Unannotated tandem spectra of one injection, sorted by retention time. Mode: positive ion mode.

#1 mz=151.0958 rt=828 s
Top (over 60%) | 106.9655
High (25 to 60%) | 62.9348 97.0824 111.0876
Mid (5 to 25%) | 91.0225 147.8266

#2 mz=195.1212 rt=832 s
Top (over 60%) | 45.0359 116.9667 95.0577
Mid (5 to 25%) | 107.0489 43.0529 135.0445 82.9754 43.0683 178.0451 135.0886 99.9491 156.1966 153.1463 75.0307

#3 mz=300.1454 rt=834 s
Top (over 60%) | 300.1477 106.0648 282.1304
High (25 to 60%) | 154.9556
Mid (5 to 25%) | 236.0877 224.0567 282.2084 93.0502 236.1388 149.0444 53.0029 119.0333 210.9486

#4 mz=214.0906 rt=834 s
Top (over 60%) | 150.0380 106.0614
High (25 to 60%) | 187.1009 134.0898 196.0708 150.0777 187.1361 170.0583
Mid (5 to 25%) | 109.0382 84.9548 196.1179 202.8900 76.0744 172.9656

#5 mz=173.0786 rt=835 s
Top (over 60%) | 145.0461 130.9610
High (25 to 60%) | 112.0729 140.0604 64.9363 49.9568
Mid (5 to 25%) | 72.8965 80.9596 131.0120

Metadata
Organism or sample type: Canis lupus familiaris
Sample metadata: method: LC-QTOF CSH column, positive mode, MS/MS; material: duodenum contents (pooled)
Project: Metabolomics Workbench ST000328 - GNPS - Primary metabolites at different points along dog gastrointestinal tract (CSH chromatography)
Repository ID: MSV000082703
